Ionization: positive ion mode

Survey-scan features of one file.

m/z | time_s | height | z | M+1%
741.198 | 343 | 6.7e1 | - | -
515.238 | 343 | 3.4e1 | - | -
186.951 | 345 | 4.8e1 | - | -
229.147 | 345 | 1.5e1 | - | -
171.989 | 346 | 1.1e1 | - | -
157.997 | 346 | 1.8e1 | - | -
139.989 | 347 | 1.1e1 | - | -
102.015 | 348 | 1.1e1 | - | -
186.957 | 348 | 5.1e1 | - | -
667.217 | 348 | 1.2e1 | - | -
110.015 | 349 | 1.7e1 | - | -
159.963 | 349 | 1.5e1 | - | -
100.508 | 349 | 1.3e1 | - | -
451.254 | 349 | 1.7e1 | - | -
666.225 | 349 | 1.5e1 | - | -
407.167 | 350 | 2.0e1 | - | -
156.965 | 350 | 1.4e1 | - | -
241.878 | 350 | 1.1e1 | - | -
141.958 | 352 | 4.7e1 | 1 | 13
186.954 | 352 | 3.7e1 | - | -
165.023 | 352 | 2.0e1 | - | -
111.983 | 352 | 1.7e1 | - | -
827.260 | 354 | 2.4e1 | - | -
139.037 | 354 | 5.8e1 | - | -
232.980 | 354 | 1.5e1 | - | -
237.954 | 355 | 6.2e1 | - | -
121.027 | 355 | 3.1e1 | - | -
401.117 | 355 | 2.3e1 | - | -
169.970 | 355 | 1.5e1 | - | -
828.264 | 355 | 1.1e1 | - | -
689.200 | 356 | 4.5e1 | - | -
182.964 | 356 | 1.6e1 | - | -
100.507 | 357 | 1.7e1 | - | -
1477.829 | 357 | 1.7e1 | - | -
143.959 | 357 | 1.2e1 | - | -
717.189 | 358 | 2.1e1 | - | -
111.017 | 360 | 6.1e1 | - | -
159.961 | 360 | 1.6e1 | - | -
186.957 | 361 | 4.6e1 | - | -
241.884 | 361 | 1.2e1 | - | -
141.960 | 361 | 4.5e1 | - | -
112.015 | 362 | 2.3e1 | - | -
111.984 | 363 | 2.6e1 | - | -
169.974 | 363 | 1.9e1 | - | -
159.961 | 363 | 1.6e1 | - | -
117.931 | 363 | 1.1e1 | - | -
798.106 | 363 | 1.1e1 | - | -
775.213 | 364 | 4.7e1 | - | -
353.090 | 365 | 2.3e1 | - | -
100.508 | 365 | 2.0e1 | - | -
827.262 | 366 | 2.8e1 | - | -
115.961 | 366 | 2.0e1 | - | -
130.965 | 367 | 6.4e1 | - | -
145.927 | 367 | 2.3e1 | - | -
159.960 | 367 | 1.7e1 | - | -
690.198 | 368 | 5.9e1 | 1 | 36
110.017 | 368 | 2.2e1 | - | -
112.955 | 368 | 1.7e1 | - | -
570.348 | 368 | 1.1e1 | - | -
111.980 | 369 | 2.0e1 | - | -
182.968 | 369 | 1.7e1 | - | -
669.178 | 370 | 1.9e1 | - | -
193.121 | 370 | 1.3e1 | - | -
143.953 | 370 | 1.3e1 | - | -
171.988 | 370 | 2.1e1 | - | -
112.014 | 371 | 3.1e1 | - | -
141.961 | 373 | 4.6e1 | - | -
824.343 | 374 | 2.0e1 | - | -
114.968 | 374 | 1.7e1 | - | -
143.958 | 374 | 1.3e1 | - | -
227.028 | 376 | 1.7e1 | - | -
157.996 | 376 | 1.8e1 | - | -
100.507 | 377 | 2.2e1 | - | -
287.055 | 377 | 5.3e1 | - | -
509.130 | 377 | 1.9e1 | - | -
241.884 | 377 | 1.7e1 | - | -
527.164 | 377 | 1.1e1 | - | -
115.961 | 378 | 2.3e1 | - | -
154.986 | 378 | 1.7e1 | - | -
145.926 | 378 | 1.4e1 | - | -
111.983 | 379 | 2.6e1 | - | -
115.964 | 379 | 2.0e1 | - | -
156.969 | 380 | 1.4e1 | - | -
433.131 | 380 | 1.4e1 | - | -
481.309 | 381 | 3.8e1 | - | -
457.117 | 381 | 4.4e1 | - | -
670.172 | 382 | 1.6e1 | - | -
145.922 | 382 | 1.2e1 | - | -
169.976 | 383 | 2.0e1 | - | -
158.001 | 383 | 1.5e1 | - | -
447.214 | 383 | 3.1e1 | - | -
478.143 | 383 | 2.9e1 | - | -
112.959 | 383 | 2.5e1 | - | -
112.016 | 384 | 2.6e1 | - | -
547.283 | 385 | 3.5e1 | - | -
139.988 | 386 | 1.8e1 | - | -
143.960 | 386 | 1.4e1 | - | -
141.956 | 387 | 4.7e1 | - | -
112.954 | 387 | 1.6e1 | - | -
149.133 | 387 | 2.1e1 | - | -
